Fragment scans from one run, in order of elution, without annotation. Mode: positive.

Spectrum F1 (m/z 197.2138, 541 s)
151.1127(3)
161.0971(28)
162.1005(4)
179.1078(100)
180.1111(11)

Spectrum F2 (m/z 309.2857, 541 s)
161.0971(35)
175.1339(11)
176.9697(5)
179.1078(100)
180.1111(12)
231.1030(5)
233.0823(5)
278.1039(8)
280.1197(6)
290.2134(7)

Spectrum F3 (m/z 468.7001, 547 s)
218.9584(33)
220.9565(33)
421.1517(33)
435.1311(34)
435.1675(48)
449.0208(52)
451.0186(68)
451.1624(43)
453.1780(36)
467.0316(100)

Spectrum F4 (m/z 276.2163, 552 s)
199.0878(6)
202.0623(17)
216.1145(15)
229.1838(7)
231.1142(78)
232.1176(10)
234.0887(100)
235.0921(12)
244.1095(14)
248.1409(45)

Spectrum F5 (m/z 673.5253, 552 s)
176.9697(4)
202.0624(6)
244.1095(4)
248.1409(12)
277.1393(16)
317.2324(100)

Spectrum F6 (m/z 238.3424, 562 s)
149.0607(6)
167.0713(57)
176.9697(4)
181.0870(5)
182.1048(100)
183.1081(5)
207.1028(4)

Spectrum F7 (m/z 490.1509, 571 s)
419.1725(29)
423.1676(100)
428.1943(32)
439.1625(37)
441.1421(30)
453.1418(28)
453.1782(33)
455.1575(37)
455.1940(26)
471.1886(26)

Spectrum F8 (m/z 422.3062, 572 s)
373.1304(67)
375.1460(77)
389.1255(52)
389.1619(76)
391.1411(60)
392.1363(100)
393.1204(53)
405.1569(97)
407.1361(72)
407.1723(100)

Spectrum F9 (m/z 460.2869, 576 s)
406.2976(23)
409.1518(15)
411.1676(31)
423.1676(20)
425.1468(14)
425.1832(13)
427.1624(14)
430.1734(18)
441.1781(14)
460.2852(100)

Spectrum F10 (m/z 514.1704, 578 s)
165.1223(12)
330.2448(100)
331.2479(11)
463.1624(3)
479.1940(3)
480.2156(8)
481.1733(5)
495.1888(4)
497.1682(4)
499.1836(4)

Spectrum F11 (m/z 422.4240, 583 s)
361.1303(57)
373.1304(59)
375.1461(91)
389.1618(87)
391.1411(64)
393.1204(68)
393.1567(55)
405.1568(97)
407.1358(63)
407.1725(100)

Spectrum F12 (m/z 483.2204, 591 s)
423.1675(67)
425.1833(81)
433.1519(47)
435.1678(71)
449.1469(46)
449.1834(61)
451.1627(76)
465.1784(100)
467.1941(48)
469.1733(66)

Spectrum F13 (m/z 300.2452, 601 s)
154.1236(4)
183.1028(6)
186.1500(100)
187.1534(10)
201.1134(5)
223.0979(6)
255.1243(3)
267.1243(3)

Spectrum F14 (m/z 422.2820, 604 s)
345.1354(54)
373.1304(55)
375.1461(80)
389.1618(100)
391.1410(68)
393.1568(54)
403.1776(61)
405.1567(92)
405.1932(58)
407.1724(98)

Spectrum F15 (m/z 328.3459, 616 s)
158.1185(100)
159.1219(10)
164.1253(18)
176.1292(29)
235.0979(6)
251.0930(7)
279.1245(9)
295.1194(9)
311.2236(41)
312.2270(8)

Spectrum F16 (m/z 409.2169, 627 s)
167.0713(100)
333.1353(29)
359.1511(29)
361.1304(35)
375.1460(38)
377.1617(39)
379.1410(34)
391.1774(39)
393.1567(48)
393.1932(31)

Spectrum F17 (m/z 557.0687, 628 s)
313.2756(100)
314.2790(19)
331.2863(24)
507.1890(17)
521.2050(14)
523.1844(19)
523.2207(18)
525.1996(14)
539.2156(18)
541.1948(18)

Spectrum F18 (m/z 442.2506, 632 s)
175.1340(47)
233.1762(27)
393.1567(28)
409.1517(37)
409.1881(26)
423.1674(25)
425.1831(34)
425.3134(100)
426.3167(25)
427.1624(26)

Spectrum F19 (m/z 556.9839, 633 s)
313.2756(100)
314.2789(20)
331.2863(25)
507.1890(14)
509.1683(14)
521.2050(16)
523.1842(19)
523.2205(17)
539.2155(18)
541.1948(14)

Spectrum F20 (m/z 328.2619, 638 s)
175.1340(3)
186.1500(100)
187.1534(9)
200.1657(11)
233.1762(4)
235.0979(4)
249.1136(3)
279.1243(3)
288.2919(28)
295.1196(3)

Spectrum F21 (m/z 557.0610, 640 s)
186.1500(17)
288.2914(42)
313.2756(100)
314.2790(17)
331.2863(26)
507.1890(18)
523.1843(18)
523.2205(19)
539.2156(17)
541.1948(14)

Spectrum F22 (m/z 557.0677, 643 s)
240.2336(19)
313.2756(100)
314.2790(16)
317.1515(24)
331.2863(27)
521.2048(14)
523.1843(18)
523.2206(18)
539.2153(17)
541.1949(16)

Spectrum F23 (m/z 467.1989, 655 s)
417.1568(68)
419.1725(92)
421.1881(64)
433.1882(78)
435.1675(100)
435.2038(62)
449.1832(79)
451.1625(58)
451.1989(94)
453.1781(64)

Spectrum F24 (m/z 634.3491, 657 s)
193.0654(15)
459.2914(100)
460.2951(24)
465.1785(25)
491.3177(73)
492.3217(19)
497.1612(85)
498.1648(16)
602.3504(40)
619.2788(13)

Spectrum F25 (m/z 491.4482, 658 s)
191.0497(19)
193.0653(42)
441.1779(26)
443.1726(19)
455.1939(22)
459.2914(100)
460.2947(27)
461.1833(26)
473.2043(18)
475.1989(28)

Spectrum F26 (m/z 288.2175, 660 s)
160.9775(71)
162.9745(38)
171.1026(32)
207.1028(70)
222.9701(37)
224.9672(100)
225.1136(28)
239.1292(36)
241.1085(54)
268.2651(55)

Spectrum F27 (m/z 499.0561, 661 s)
323.2601(23)
339.2374(21)
449.1832(22)
451.1626(22)
465.1784(25)
465.2147(22)
481.2099(23)
483.1892(21)
483.3558(21)
497.1610(100)

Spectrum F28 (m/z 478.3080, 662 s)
427.1624(64)
431.1727(79)
445.1883(80)
447.1677(63)
449.1832(59)
459.2040(49)
461.1834(54)
461.2195(59)
463.1990(100)
463.2352(46)

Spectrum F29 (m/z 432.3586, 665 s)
381.1567(31)
383.1359(25)
383.1723(18)
385.1516(21)
395.1724(18)
402.2696(100)
403.2731(16)
413.1830(23)
415.1625(16)
417.1930(17)

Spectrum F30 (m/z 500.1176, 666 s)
175.1340(25)
233.1762(25)
449.1833(20)
451.1625(18)
453.1782(19)
467.1941(20)
481.2096(19)
483.1889(18)
483.3556(100)
484.3590(23)

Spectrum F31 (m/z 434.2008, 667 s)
201.1351(4)
235.2071(6)
267.2335(6)
299.2599(5)
383.1360(4)
402.2696(100)
403.2731(24)
404.2656(5)
405.1570(4)
419.1725(4)

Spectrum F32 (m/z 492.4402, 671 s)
164.1196(44)
246.1786(21)
302.3073(100)
344.3181(18)
411.2040(17)
456.3347(26)
474.3454(40)
475.1991(18)
477.2148(26)
486.2366(18)

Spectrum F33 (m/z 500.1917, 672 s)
449.1832(67)
451.1625(60)
453.1782(72)
465.2147(56)
467.1938(59)
481.2096(73)
483.1889(60)
483.2253(58)
483.3555(100)
485.2046(56)

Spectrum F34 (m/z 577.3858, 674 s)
158.1616(12)
316.3229(100)
317.3263(13)
543.2263(3)
559.2212(3)
559.2577(3)
561.2363(4)
561.2720(3)
563.2518(3)
575.2505(3)

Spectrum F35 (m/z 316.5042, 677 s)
158.1617(35)
233.1186(17)
243.1242(7)
249.1500(8)
251.1293(5)
257.1399(6)
265.1450(5)
270.3172(29)
271.3206(100)
272.2964(12)

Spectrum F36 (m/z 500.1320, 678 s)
270.3172(100)
449.1831(30)
451.1625(27)
451.1988(23)
453.1781(31)
465.2146(24)
467.1939(29)
481.2097(26)
483.1890(24)
483.2253(25)

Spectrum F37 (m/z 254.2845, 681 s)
198.0820(100)
199.0791(2)
199.0854(9)
200.0779(5)

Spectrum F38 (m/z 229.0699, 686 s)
151.1127(40)
161.0971(22)
169.0870(6)
169.1234(16)
179.1078(34)
180.1111(4)
197.1184(43)
198.1218(5)
215.1291(100)
216.1325(10)

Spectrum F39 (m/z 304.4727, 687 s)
152.1511(11)
179.1077(32)
193.0872(11)
197.1184(27)
211.0978(13)
212.2386(24)
215.1291(100)
225.1135(24)
229.1448(14)
274.1090(10)

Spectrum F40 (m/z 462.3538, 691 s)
411.1675(13)
413.1832(8)
425.2198(11)
430.2100(11)
430.3011(100)
431.3046(26)
433.1885(8)
435.2042(14)
437.2199(11)
447.2041(13)

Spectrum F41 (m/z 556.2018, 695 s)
175.1340(18)
233.1761(17)
507.1889(16)
509.2046(20)
523.2205(19)
537.2362(15)
539.2155(16)
539.2518(15)
541.2312(15)
541.3977(100)

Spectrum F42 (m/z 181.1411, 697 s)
163.1128(100)
164.1161(13)

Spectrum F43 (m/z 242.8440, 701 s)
151.0763(8)
163.1128(15)
165.1284(25)
175.1128(25)
193.1235(100)
194.1269(13)
209.1185(5)
211.1342(19)
225.1499(11)
229.1449(14)

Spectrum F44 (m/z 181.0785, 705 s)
158.1549(17)
163.1127(100)
164.1161(13)
176.9696(12)

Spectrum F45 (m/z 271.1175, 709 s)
163.1127(29)
167.1077(8)
171.1391(11)
173.1740(39)
175.1492(7)
181.1234(12)
191.1078(35)
209.1185(100)
227.1292(86)
241.1449(9)

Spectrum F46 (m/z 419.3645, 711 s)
258.2080(20)
369.1566(27)
371.1723(17)
387.1826(20)
387.2414(100)
388.2446(21)
389.1620(18)
403.1775(16)
403.2139(20)
405.1931(15)

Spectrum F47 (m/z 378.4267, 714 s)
285.1503(49)
317.1403(51)
319.1560(54)
329.1767(48)
331.1559(78)
345.1717(100)
347.1510(56)
349.1667(51)
361.2031(59)
363.1823(79)

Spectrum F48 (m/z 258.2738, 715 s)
165.0920(14)
165.1284(13)
175.1128(8)
179.1441(9)
193.1235(20)
207.1392(17)
208.1709(9)
211.1342(26)
226.1815(54)
229.1448(100)

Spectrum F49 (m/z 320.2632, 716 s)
203.1290(14)
207.1029(26)
211.1342(12)
225.1135(35)
226.1169(4)
239.1293(100)
240.1326(14)
243.1606(51)
244.1640(7)
271.1557(28)

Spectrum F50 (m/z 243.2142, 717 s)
165.1284(9)
175.1128(4)
179.1077(5)
193.1235(5)
207.1029(8)
211.1341(8)
225.1135(29)
229.1448(20)
239.1293(100)
240.1326(13)

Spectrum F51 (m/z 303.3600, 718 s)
161.0971(18)
179.1077(29)
185.1183(13)
189.0922(30)
203.1290(49)
207.1028(100)
211.1342(40)
225.1135(71)
239.1292(60)
243.1606(19)

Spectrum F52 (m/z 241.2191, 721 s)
153.1284(30)
163.1128(87)
164.1161(14)
173.0972(35)
181.1234(85)
182.1268(13)
191.1078(100)
192.1112(13)
209.1185(44)
227.1292(33)

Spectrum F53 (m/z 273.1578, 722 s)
163.1127(27)
173.0972(14)
181.1234(56)
191.1078(89)
192.1112(13)
209.1185(81)
210.1219(10)
227.1292(100)
228.1325(13)
241.1449(9)

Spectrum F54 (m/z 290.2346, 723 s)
163.1127(11)
181.1234(13)
191.1078(86)
192.1112(13)
209.1185(70)
210.1218(12)
227.1292(100)
228.1325(13)
241.1449(65)
242.1483(11)

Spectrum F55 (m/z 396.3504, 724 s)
191.1078(100)
209.1185(52)
227.1292(77)
305.1401(24)
345.1718(22)
347.1874(24)
349.1667(33)
363.1823(28)
379.2138(27)
381.1930(27)

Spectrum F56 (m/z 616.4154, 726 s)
175.1340(18)
233.1762(22)
291.2184(15)
423.2041(17)
428.2307(34)
444.2257(34)
463.2357(26)
466.2466(17)
599.4400(100)
600.4433(30)

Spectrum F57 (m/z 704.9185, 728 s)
176.1683(9)
234.8470(4)
323.1511(5)
510.4909(9)
528.5015(100)
529.5049(35)
530.5084(7)
686.5234(12)
687.5280(4)
703.2982(4)

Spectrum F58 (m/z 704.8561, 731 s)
395.2090(11)
402.2146(9)
407.2091(12)
439.2355(11)
440.2307(11)
449.2199(10)
500.2523(13)
528.5018(100)
529.5051(32)
686.5242(10)

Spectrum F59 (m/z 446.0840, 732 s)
365.1618(39)
367.1773(51)
395.1724(100)
395.2088(63)
397.1881(93)
413.1986(41)
427.1987(41)
427.2352(39)
429.2145(41)
444.3861(56)

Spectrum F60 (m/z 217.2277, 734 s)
153.0919(70)
154.0953(6)
157.0424(2)
157.1233(15)
167.1078(3)
171.1026(4)
185.1183(28)
186.1217(3)
203.1290(100)
204.1324(10)

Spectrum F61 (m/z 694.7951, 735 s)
165.7964(9)
203.1290(24)
259.1555(34)
313.2756(32)
314.2790(5)
497.3865(100)
498.3898(33)
499.3934(6)
515.3970(46)
516.4006(14)

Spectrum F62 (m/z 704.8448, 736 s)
176.1683(9)
411.2040(9)
423.2041(9)
428.2307(13)
481.2464(6)
498.2363(6)
510.2731(11)
528.5018(100)
529.5052(31)
686.5244(11)

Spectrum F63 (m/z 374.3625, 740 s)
247.1707(19)
275.1659(24)
289.1815(13)
293.1765(24)
295.1558(14)
307.1922(100)
308.1955(21)
325.1665(14)
325.2028(26)
339.2186(27)

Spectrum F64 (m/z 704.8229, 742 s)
165.0556(14)
166.0590(21)
176.1683(9)
253.1450(7)
257.1763(6)
333.1830(68)
510.4907(8)
528.5017(100)
529.5051(37)
686.5237(11)

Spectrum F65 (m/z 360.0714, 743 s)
166.0590(19)
261.1501(42)
284.2238(17)
285.1714(10)
291.1972(15)
293.1765(100)
294.1799(17)
311.1872(18)
325.2029(24)
326.2345(39)

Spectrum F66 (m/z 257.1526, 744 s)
159.1178(36)
161.1335(48)
167.1441(100)
177.1285(55)
179.1441(49)
195.1391(99)
205.1235(58)
223.1342(64)
241.1449(36)
243.1605(55)

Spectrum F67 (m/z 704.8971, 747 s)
176.1683(9)
234.8467(4)
264.2516(4)
430.2458(3)
510.4907(6)
528.5016(100)
529.5051(35)
530.5084(6)
686.5237(10)
687.5275(4)

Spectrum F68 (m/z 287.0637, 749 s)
159.1178(5)
167.1441(6)
195.1391(7)
205.1236(6)
221.1550(9)
223.1342(10)
241.1449(12)
247.1707(5)
253.1813(5)
285.2053(100)

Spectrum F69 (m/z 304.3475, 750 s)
174.1369(10)
179.1077(12)
192.1476(12)
223.1342(10)
224.1740(10)
241.1449(13)
253.1814(31)
273.1865(16)
285.2054(100)
302.2860(59)

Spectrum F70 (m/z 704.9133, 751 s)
176.1683(10)
263.2233(11)
285.2054(7)
413.2197(7)
416.2305(6)
482.2779(6)
510.4911(6)
528.5018(100)
529.5052(34)
686.5240(10)

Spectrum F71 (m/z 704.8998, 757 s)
176.1683(9)
367.2139(5)
395.2090(6)
409.2248(5)
442.2464(11)
510.4912(7)
528.5018(100)
529.5052(37)
530.5086(6)
686.5243(10)

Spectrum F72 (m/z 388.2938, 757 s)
261.1865(43)
289.1815(49)
307.1923(43)
309.1715(17)
321.2080(100)
322.2113(19)
339.1822(18)
339.2186(55)
341.1979(15)
353.2344(24)

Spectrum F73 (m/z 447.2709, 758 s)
307.1923(47)
397.1881(47)
397.2245(42)
399.2188(32)
415.2138(34)
415.2727(100)
431.2090(35)
433.2245(36)
445.1860(75)
445.2224(80)

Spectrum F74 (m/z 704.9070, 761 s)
176.1683(9)
231.1605(4)
269.1764(11)
407.2091(6)
408.2408(4)
510.4911(7)
528.5018(100)
529.5052(36)
530.5085(6)
686.5240(10)

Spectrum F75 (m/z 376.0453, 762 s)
187.1340(24)
195.1391(30)
227.1656(50)
275.1658(58)
277.2179(38)
291.2336(32)
307.1922(100)
308.1956(21)
309.2443(29)
339.2186(25)

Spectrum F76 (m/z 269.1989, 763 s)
175.1492(78)
193.1599(56)
195.1391(80)
203.1443(23)
209.1549(19)
219.1392(20)
221.1550(63)
227.1656(100)
239.1656(41)
257.1763(89)

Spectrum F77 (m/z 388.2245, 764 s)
257.1764(20)
289.1815(33)
307.1923(100)
308.1956(13)
321.2079(64)
337.2029(14)
339.1823(11)
339.2187(20)
341.1978(12)
353.2343(19)

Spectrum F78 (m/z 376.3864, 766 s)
155.1076(18)
173.1183(7)
187.1340(100)
188.1374(10)
188.1541(12)
203.1291(14)
277.2179(29)
291.2337(12)
309.2443(25)
323.2601(7)

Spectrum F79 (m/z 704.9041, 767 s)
176.1683(10)
264.2516(4)
277.2179(9)
309.2443(4)
381.2634(8)
510.4909(6)
528.5017(100)
529.5052(35)
530.5085(6)
686.5238(9)

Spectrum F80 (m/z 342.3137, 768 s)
235.0979(21)
257.1552(19)
267.1243(21)
275.1658(92)
279.1971(52)
293.1765(95)
294.1799(20)
311.1871(19)
325.2029(100)
326.2062(21)

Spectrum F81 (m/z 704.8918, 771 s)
176.1683(9)
376.3082(6)
404.2668(5)
410.2563(5)
418.2826(5)
510.4911(6)
528.5018(100)
529.5052(35)
530.5085(6)
686.5243(9)

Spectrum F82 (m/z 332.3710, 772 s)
187.1493(11)
189.1649(18)
205.1599(20)
207.1756(24)
237.1863(100)
238.1897(17)
239.2020(11)
251.1657(34)
269.1764(14)
283.1921(54)

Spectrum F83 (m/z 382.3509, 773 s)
173.1546(100)
175.1339(16)
231.1969(20)
317.1766(19)
333.1690(14)
335.1873(18)
349.2030(20)
352.2503(17)
365.2919(70)
366.2953(15)

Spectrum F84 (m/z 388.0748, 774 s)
173.1546(12)
289.1815(23)
293.2130(13)
307.1922(100)
308.1956(19)
321.2079(46)
325.2393(17)
337.2030(16)
339.2186(34)
386.2924(12)

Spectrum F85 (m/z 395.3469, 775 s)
323.2236(15)
345.1717(21)
347.1873(23)
361.2032(17)
363.1823(15)
379.2138(20)
387.2742(66)
388.2775(18)
393.1906(22)
393.2271(100)

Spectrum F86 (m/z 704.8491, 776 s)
176.1683(9)
369.2295(11)
376.3081(8)
382.3188(12)
388.2718(18)
510.4910(6)
528.5018(100)
529.5052(35)
530.5084(6)
686.5240(9)

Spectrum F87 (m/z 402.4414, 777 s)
227.1292(18)
241.1449(25)
275.2022(22)
303.1973(38)
321.2080(44)
335.2237(100)
336.2271(23)
353.2344(46)
355.2137(16)
367.2501(32)

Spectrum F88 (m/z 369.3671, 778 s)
203.1290(24)
239.1292(32)
253.1450(28)
289.1815(14)
305.1765(30)
309.2443(100)
310.2476(22)
319.1924(14)
337.2029(36)
367.2476(79)

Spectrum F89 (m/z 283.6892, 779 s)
173.1335(31)
181.1598(37)
187.1493(37)
191.1442(31)
205.1599(78)
233.1550(100)
235.1707(58)
251.1657(84)
265.1814(31)
269.1764(45)

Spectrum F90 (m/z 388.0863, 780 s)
173.1335(32)
205.1599(100)
251.1657(46)
283.1921(30)
289.1815(29)
305.1765(25)
307.1923(27)
321.2079(82)
337.2030(23)
339.2187(39)

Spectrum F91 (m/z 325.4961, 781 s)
209.1185(14)
237.1136(100)
238.1170(15)
269.1400(22)
270.1434(4)
277.2179(3)
291.1609(6)
293.1765(21)
294.1799(4)
323.2213(6)

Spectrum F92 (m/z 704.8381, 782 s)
176.1683(9)
237.1136(11)
238.1169(16)
269.1400(15)
327.0800(11)
510.4908(6)
528.5017(100)
529.5052(35)
530.5085(6)
686.5237(9)

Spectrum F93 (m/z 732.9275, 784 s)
175.1339(22)
233.1761(22)
244.1856(69)
251.1657(69)
269.1400(66)
331.1898(19)
366.2770(22)
715.5239(100)
716.5279(34)
731.3649(23)

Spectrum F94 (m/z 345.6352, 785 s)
219.1757(16)
251.2021(100)
252.2055(17)
265.1814(23)
277.2179(14)
279.1971(24)
297.2078(49)
299.1872(21)
343.1899(16)
343.2475(27)

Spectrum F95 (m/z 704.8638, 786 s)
176.1683(9)
277.2391(9)
369.2295(5)
379.2139(5)
402.2876(11)
510.4911(6)
528.5018(100)
529.5052(35)
530.5085(6)
686.5240(9)

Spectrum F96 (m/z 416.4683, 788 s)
201.1650(17)
207.1392(22)
251.2022(79)
252.2054(35)
265.1815(75)
266.1848(12)
297.2078(100)
337.2030(17)
367.2136(11)
399.2765(17)

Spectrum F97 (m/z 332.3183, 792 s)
251.1657(38)
252.1691(6)
269.1764(100)
270.1797(16)
281.2129(3)
283.1921(36)
284.1955(7)
303.1974(2)
329.2343(2)

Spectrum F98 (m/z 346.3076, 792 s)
201.1650(11)
203.1807(12)
219.1757(17)
221.1913(16)
251.2021(100)
252.2055(17)
253.2177(11)
265.1815(29)
269.1764(14)
297.2078(49)

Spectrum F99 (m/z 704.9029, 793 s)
176.1683(9)
221.1913(9)
251.2021(24)
253.2178(9)
265.1814(22)
269.1764(28)
510.4907(7)
528.5016(100)
529.5051(37)
686.5236(10)

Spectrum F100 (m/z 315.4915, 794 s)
221.1913(18)
249.1864(95)
251.1657(24)
251.2021(100)
267.1971(54)
269.1764(37)
281.2128(28)
285.2078(23)
297.2077(19)
313.2368(79)

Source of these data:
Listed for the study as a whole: Synechococcus, environmental samples
MS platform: solariX
Preparation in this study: Solid-phase extraction of DOM (PPL), LC-MS/MS in positive mode on a solariX instrument.
Method: positive mode MS2, solariX
Material: marine dissolved organic matter extract
Title: DOM Interlab-LCMS 2021- Lab 023
Tags: DOM, Interlab Study
